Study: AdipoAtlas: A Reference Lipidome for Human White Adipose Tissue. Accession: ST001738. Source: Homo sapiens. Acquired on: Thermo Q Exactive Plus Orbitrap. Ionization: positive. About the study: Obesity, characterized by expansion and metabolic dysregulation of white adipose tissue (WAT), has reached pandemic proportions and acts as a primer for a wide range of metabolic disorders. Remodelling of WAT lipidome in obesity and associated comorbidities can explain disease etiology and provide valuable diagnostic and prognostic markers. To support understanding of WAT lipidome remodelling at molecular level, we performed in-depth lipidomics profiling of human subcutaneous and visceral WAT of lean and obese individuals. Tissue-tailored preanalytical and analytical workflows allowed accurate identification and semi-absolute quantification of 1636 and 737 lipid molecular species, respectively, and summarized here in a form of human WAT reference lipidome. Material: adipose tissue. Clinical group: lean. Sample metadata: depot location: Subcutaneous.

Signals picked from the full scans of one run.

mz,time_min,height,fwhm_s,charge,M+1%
381.297,10.80,1.1e7,10,1,22
144.982,10.86,9.8e6,4,-,-
100.076,10.88,6.4e6,7,-,-
158.027,10.94,1.2e7,13,-,-
144.982,10.98,1.0e7,8,-,-
158.027,11.08,1.2e7,4,-,-
216.085,11.08,7.9e6,19,-,-
216.085,11.11,7.4e6,13,-,-
144.982,11.19,9.7e6,5,-,-
144.982,11.26,1.0e7,4,-,-
158.027,11.37,1.2e7,5,-,-
214.090,11.45,1.8e8,247,-,-
158.027,11.45,1.2e7,7,-,-
216.085,11.45,7.9e6,57,-,-
144.982,11.47,1.0e7,7,-,-
144.982,11.52,1.0e7,7,-,-
158.027,11.56,1.1e7,5,-,-
100.076,11.58,6.2e6,6,-,-
144.982,11.60,1.0e7,4,-,-
158.027,11.64,1.1e7,3,-,-
158.027,11.72,1.2e7,6,-,-
565.404,11.79,2.4e7,9,1,42
283.206,11.79,1.1e7,8,2,43
158.027,11.81,9.3e6,2,-,-
450.392,11.83,3.5e7,12,1,28
100.076,11.83,6.5e6,16,-,-
428.410,11.84,6.2e7,10,1,28
158.027,11.87,1.1e7,4,-,-
158.027,11.89,1.2e7,6,-,-
144.982,11.90,1.0e7,11,-,-
100.076,11.92,6.4e6,10,-,-
158.027,12.00,1.1e7,5,1,6
144.982,12.05,1.0e7,8,-,-
158.027,12.08,1.2e7,4,-,-
100.076,12.16,6.5e6,12,-,-
360.323,12.22,5.8e7,10,1,24
158.027,12.22,1.1e7,5,-,-
383.399,12.22,9.8e6,14,1,26
338.341,12.24,1.3e9,12,1,24
321.315,12.24,7.8e6,12,-,-
675.676,12.25,1.1e8,10,1,48
338.331,12.27,8.0e6,10,1,20
340.348,12.28,3.2e7,12,-,-
158.027,12.28,1.2e7,4,-,-
338.353,12.28,6.6e6,7,1,12
557.392,12.29,1.0e7,10,1,40
158.027,12.37,1.3e7,7,1,7
216.085,12.38,8.6e6,39,-,-
214.090,12.38,1.8e8,33,-,-
144.982,12.41,1.0e7,15,-,-
312.326,12.42,6.8e6,10,1,22
100.076,12.42,6.6e6,31,-,-
158.027,12.46,1.2e7,7,-,-
583.408,12.48,2.2e7,10,1,34
144.982,12.49,9.9e6,4,-,-
158.027,12.57,1.3e7,12,-,-
144.982,12.58,1.1e7,14,-,-
338.342,12.73,1.7e7,15,-,-
158.027,12.76,1.3e7,7,-,-
144.982,12.78,1.1e7,8,-,-
158.027,12.87,1.2e7,5,-,-
144.982,12.88,8.6e6,3,-,-
647.512,12.90,2.0e7,13,1,38
828.544,12.90,8.9e6,10,1,48
144.982,12.98,9.9e6,7,-,-
158.027,13.02,1.3e7,6,-,-
216.085,13.03,8.3e6,13,-,-
144.982,13.08,9.2e6,5,-,-
144.982,13.16,1.1e7,8,-,-
158.027,13.21,1.3e7,10,-,-
144.982,13.29,1.0e7,9,1,5
216.085,13.29,9.1e6,7,-,-
666.491,13.31,2.4e7,11,1,40
644.509,13.31,1.1e7,11,1,42
429.373,13.37,4.8e7,12,1,31
469.365,13.38,2.0e7,14,1,29
100.076,13.38,6.8e6,4,-,-
144.982,13.43,1.0e7,5,-,-
158.027,13.47,1.2e7,8,1,7
158.027,13.59,1.3e7,5,-,-
158.027,13.66,1.3e7,6,-,-
216.085,13.66,8.5e6,16,-,-
144.982,13.71,1.0e7,3,-,-
158.027,13.74,1.3e7,9,-,-
144.982,13.83,1.0e7,20,-,-
216.085,13.85,8.4e6,12,-,-
216.085,13.91,8.4e6,8,-,-
158.027,14.02,1.2e7,7,-,-
144.982,14.11,1.0e7,16,-,-
158.027,14.14,1.3e7,7,-,-
366.373,14.15,1.9e7,11,1,26
158.027,14.29,1.2e7,5,-,-
216.085,14.29,8.7e6,27,-,-
158.027,14.34,1.4e7,7,-,-
340.357,14.35,1.9e7,5,-,-
144.982,14.36,9.8e6,7,-,-
504.439,14.37,3.1e7,12,1,32
340.357,14.37,2.3e7,6,1,23
464.446,14.38,1.5e7,9,1,31
482.457,14.42,2.5e7,10,1,33
